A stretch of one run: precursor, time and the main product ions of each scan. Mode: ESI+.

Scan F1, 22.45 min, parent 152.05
ProductMz,Abund
58.0663,9.1
59.0741,10.1
87.1004,6.0
88.1068,100.0
89.1101,9.4
134.1120,60.1
135.1158,6.5
152.0479,60.4

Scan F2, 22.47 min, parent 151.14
ProductMz,Abund
58.0662,4.1
59.0741,6.1
87.1005,4.7
88.1068,100.0
134.1120,64.6
151.1385,10.4

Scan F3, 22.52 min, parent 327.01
ProductMz,Abund
98.9850,100.0
174.9930,43.9
251.0004,15.9

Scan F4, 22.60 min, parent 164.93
ProductMz,Abund
62.9828,7.8
119.0195,33.8
124.0249,4.5
137.0303,7.5
142.0355,100.0
160.0464,16.4
161.8101,4.3
164.9311,76.7

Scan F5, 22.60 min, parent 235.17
ProductMz,Abund
62.9828,11.1
128.9542,39.9
144.9935,11.4
179.1072,5.2
195.1022,12.9
230.0616,3.1
235.1701,100.0

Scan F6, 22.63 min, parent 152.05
ProductMz,Abund
58.0662,16.4
59.0741,19.6
87.1005,4.1
88.1068,84.9
89.1102,9.1
134.1119,53.6
135.1152,7.7
152.0479,100.0

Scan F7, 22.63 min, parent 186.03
ProductMz,Abund
64.9569,4.1
83.0865,8.4
83.8668,5.7
88.0225,93.0
152.1036,4.1
163.0187,100.0
178.9169,4.6
181.0294,83.3

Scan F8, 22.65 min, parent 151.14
ProductMz,Abund
58.0662,8.1
59.0741,11.9
87.1006,5.9
88.1068,100.0
134.1120,65.8
151.1385,12.6

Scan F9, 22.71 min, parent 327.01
ProductMz,Abund
98.9850,100.0
174.9930,43.3
251.0004,15.5

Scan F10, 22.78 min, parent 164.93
ProductMz,Abund
62.9830,7.9
92.0407,4.4
119.0194,37.5
142.0356,100.0
160.0461,19.3
164.9310,97.4

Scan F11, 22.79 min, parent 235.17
ProductMz,Abund
62.9828,3.8
78.8932,2.0
87.9742,2.1
88.0223,2.6
128.9543,37.4
144.9936,10.1
179.1066,2.4
235.1702,100.0

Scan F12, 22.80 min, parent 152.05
ProductMz,Abund
58.0662,15.0
59.0740,18.2
87.1006,2.0
88.1068,47.9
89.1101,3.6
134.1119,25.7
135.1151,2.1
152.0478,100.0

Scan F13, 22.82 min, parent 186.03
ProductMz,Abund
83.0865,23.0
88.0224,100.0
128.9542,8.9
163.0186,97.4
181.0294,93.4

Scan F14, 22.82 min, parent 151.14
ProductMz,Abund
58.0662,12.5
59.0740,20.8
87.1005,5.3
88.1068,100.0
89.1100,4.3
134.1119,65.3
151.1384,10.1

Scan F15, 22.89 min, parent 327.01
ProductMz,Abund
98.9850,100.0
174.9927,40.2
251.0012,13.2

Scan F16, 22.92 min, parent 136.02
ProductMz,Abund
57.0172,2.1
73.0659,2.6
80.9605,2.4
89.1103,3.0
136.0220,100.0

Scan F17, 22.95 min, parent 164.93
ProductMz,Abund
54.9767,4.2
62.9826,16.2
99.1230,4.0
101.0096,4.1
119.0194,36.7
137.0300,5.9
142.0355,100.0
160.0460,25.2
164.9308,99.9

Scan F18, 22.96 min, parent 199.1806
ProductMz,Abund
69.0709,20.5
74.0974,100.0
95.0613,6.4
100.0765,35.6
111.1176,22.7
175.9855,20.2
199.1813,71.2

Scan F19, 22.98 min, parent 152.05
ProductMz,Abund
58.0662,15.6
59.0741,19.3
87.1004,4.0
88.1068,30.1
89.1099,3.6
134.1119,21.9
135.1157,2.0
152.0478,100.0

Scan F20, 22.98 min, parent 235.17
ProductMz,Abund
104.8661,1.9
122.0707,2.1
128.9540,43.2
144.9932,12.4
179.1074,8.5
235.1698,100.0

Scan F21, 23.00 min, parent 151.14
ProductMz,Abund
58.0662,16.8
59.0740,32.3
88.1067,100.0
89.0606,6.2
134.1119,57.0
151.1383,14.5

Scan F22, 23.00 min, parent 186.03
ProductMz,Abund
88.0225,89.8
128.9542,8.4
130.9389,6.8
150.0933,4.5
163.0186,100.0
171.8487,4.3
181.0294,85.3

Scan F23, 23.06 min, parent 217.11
ProductMz,Abund
103.0389,4.6
111.0448,22.0
155.0711,42.7
173.0816,42.0
217.1070,100.0

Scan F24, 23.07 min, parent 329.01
ProductMz,Abund
98.9850,100.0
174.9933,22.9
176.9900,16.6
252.9973,5.2

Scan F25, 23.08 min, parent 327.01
ProductMz,Abund
98.9850,100.0
174.9928,46.6
251.0015,19.0

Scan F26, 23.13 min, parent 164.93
ProductMz,Abund
62.9828,10.9
119.0196,29.9
124.0249,7.6
137.0303,8.1
142.0354,100.0
143.0373,5.4
160.0464,18.8
161.9037,4.7
164.9311,96.8

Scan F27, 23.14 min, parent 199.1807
ProductMz,Abund
69.0709,22.5
74.0975,100.0
95.0612,4.1
100.0765,32.6
111.1175,27.1
175.9861,11.3
199.1814,66.8

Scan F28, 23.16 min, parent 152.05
ProductMz,Abund
58.0663,14.3
59.0741,22.8
87.1006,1.0
88.1069,20.6
89.1104,1.7
93.0708,1.0
134.1120,13.7
138.8454,0.9
152.0479,100.0

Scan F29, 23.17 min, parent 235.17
ProductMz,Abund
57.0711,3.3
71.0378,2.2
75.0367,2.3
87.0783,3.0
128.9541,43.8
144.9938,6.4
179.1072,2.9
192.1986,2.8
235.1702,100.0

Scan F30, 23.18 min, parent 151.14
ProductMz,Abund
58.0663,33.1
59.0741,42.8
87.1005,5.0
88.1068,100.0
89.0603,5.5
134.1119,70.5
151.1382,10.7

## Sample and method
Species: Sphingomonas_sp
Mass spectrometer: Q Exactive
Preparation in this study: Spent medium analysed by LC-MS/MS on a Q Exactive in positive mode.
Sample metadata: method: Q Exactive, positive mode, LC-MS/MS; material: spent medium; strain: URHD0057; treatment: bacterial isolate incubation in plant exudates
Data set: Avena isolates exudates uptake
Keywords: Avena, isolates, exudates, uptake
